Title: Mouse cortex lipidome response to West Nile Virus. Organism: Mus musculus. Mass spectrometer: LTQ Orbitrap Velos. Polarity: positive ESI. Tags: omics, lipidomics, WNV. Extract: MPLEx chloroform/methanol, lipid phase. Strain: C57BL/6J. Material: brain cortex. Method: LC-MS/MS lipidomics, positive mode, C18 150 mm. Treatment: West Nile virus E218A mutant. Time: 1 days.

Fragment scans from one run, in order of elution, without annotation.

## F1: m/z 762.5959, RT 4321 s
183.9811 999
185.0645 62
378.3234 30
621.6095 20
744.7921 54
745.7538 43

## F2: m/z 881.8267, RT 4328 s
551.6686 28
552.6529 81
553.6434 72
554.5469 53
577.5846 91
578.5682 347
579.5897 841
580.5664 999
581.5546 801
582.5546 675
583.2821 24
605.7054 48
606.6289 245
607.6016 448
608.5941 450
625.7091 22
862.9834 22
863.8571 70
864.8328 333

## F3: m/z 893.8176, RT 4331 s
207.9955 258
214.2550 253
308.1968 176
396.1160 234
452.6921 160
481.4925 146
507.9540 130
513.6600 191
523.8671 214
585.4342 287
587.7803 215
638.7010 340
663.7917 312
669.8734 202
677.6101 208
687.6288 181
711.6642 161
728.9874 163
768.9550 156
784.6309 250
810.1210 703
810.9612 378
835.6759 999
836.8811 294
843.8108 219
859.5057 173
877.1204 534
877.9230 704

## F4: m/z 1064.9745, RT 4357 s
353.2498 169
367.3774 72
381.4586 196
409.4469 71
451.4975 129
479.4638 133
507.5577 77
623.6488 139
635.1362 77
735.7122 77
754.6909 69
763.8358 109
770.7402 66
791.7738 103
847.8477 99
861.9806 172
890.0392 213
965.0769 87
1005.0535 161
1006.0010 73
1023.4481 70
1025.9037 132
1029.9279 84
1035.0760 163
1038.1515 138
1047.0040 999
1047.9918 158
1056.0002 67

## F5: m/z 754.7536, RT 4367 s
311.3083 372
312.3710 458
313.3774 240
339.3711 383
340.3240 386
341.3381 268
367.4186 274
368.4197 531
369.3299 183
382.4184 186
387.2444 332
423.3864 326
424.4269 661
425.4102 547
438.4450 301
451.5061 349
452.4721 801
453.4716 765
466.4831 265
467.5043 194
479.4771 286
480.5300 690
494.6866 221
509.5728 327
736.8809 324
737.7800 552
745.2605 177
754.7546 999

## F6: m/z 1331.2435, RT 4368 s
333.3937 65
409.4231 61
463.7544 64
557.7637 52
559.8149 56
738.8980 61
750.9780 61
825.0024 53
835.6757 59
1024.0458 55
1027.9827 108
1075.8114 69
1105.1049 57
1148.0770 58
1159.2955 62
1163.4672 57
1214.2805 66
1219.2218 60
1233.2999 59
1247.3309 134
1272.1910 225
1273.3875 91
1283.3394 143
1286.4938 119
1287.7126 84
1296.2743 129
1314.2515 171
1315.3657 999

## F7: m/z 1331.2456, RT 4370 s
369.4348 61
375.3869 54
419.3287 124
473.3527 93
563.3796 107
600.9478 77
603.6118 56
753.8574 53
789.7412 61
802.0172 55
817.6633 85
824.0325 66
871.8903 63
895.8662 68
928.1367 49
1077.8989 53
1103.9039 83
1158.2327 70
1160.5907 54
1230.2584 78
1232.1255 96
1244.2284 59
1271.2034 56
1273.3867 103
1295.2365 101
1313.3315 330
1314.3292 999
1316.0883 56

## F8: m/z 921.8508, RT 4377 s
269.1302 261
311.2498 277
333.6863 304
536.7285 310
538.6163 309
550.2295 299
564.8380 273
578.5374 291
593.5754 999
594.8453 266
605.7336 249
622.7330 446
637.5186 573
648.7144 509
650.7418 801
661.6848 397
662.7280 513
664.8888 447
669.4258 341
672.7273 327
676.6971 539
777.5875 262
836.5785 735
864.0286 285
888.3885 308
903.3578 609
904.0815 796
905.0267 984

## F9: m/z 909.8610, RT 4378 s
529.5453 103
579.5200 90
580.7582 99
581.8505 89
599.5735 100
606.8433 163
607.7255 100
608.6598 258
609.6934 226
610.5388 104
625.6289 83
627.4396 179
629.4109 93
634.5558 79
635.6152 105
636.7725 89
638.6479 85
649.4199 141
653.5571 117
655.5763 133
826.8212 75
827.9393 83
864.1366 85
867.4105 82
881.9874 90
889.5326 94
891.6785 999
892.9376 436

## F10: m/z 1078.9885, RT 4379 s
435.0082 60
493.3984 52
507.5841 148
551.1837 69
609.6192 150
665.7251 75
693.5751 135
791.6936 170
812.8711 62
819.7935 53
833.7937 76
875.9967 91
890.0790 73
904.0331 105
945.2175 55
991.0000 58
1001.9865 100
1019.2557 122
1027.7717 54
1031.9476 134
1033.1946 76
1034.1583 137
1036.3964 141
1043.7310 118
1049.1937 145
1060.0273 83
1061.1781 999
1062.1344 62

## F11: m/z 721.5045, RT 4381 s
192.9504 247
194.9526 225
239.0759 157
258.9345 675
275.1604 121
297.3357 284
325.2559 343
408.3440 509
436.1659 206
455.3637 206
465.6715 321
493.3968 737
547.4796 104
580.3644 208
594.3304 212
595.2876 555
598.8702 303
618.6271 520
623.4623 305
624.2495 516
641.8573 541
649.9729 999
661.5443 234
665.4802 638
678.6914 736
692.7848 424
702.7004 732
703.5220 622

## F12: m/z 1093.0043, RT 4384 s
409.4845 81
493.7238 80
518.5519 99
679.4973 280
707.7135 206
763.6885 116
777.9093 398
797.9226 113
808.7208 80
829.8724 104
861.8379 108
875.6812 94
881.5618 104
901.0520 117
903.9644 188
1005.2308 97
1017.3181 87
1033.3167 237
1034.9453 110
1046.0205 110
1048.3472 220
1050.0260 132
1052.2351 127
1057.2069 101
1059.9065 115
1075.0533 999
1076.0751 462
1085.8015 85
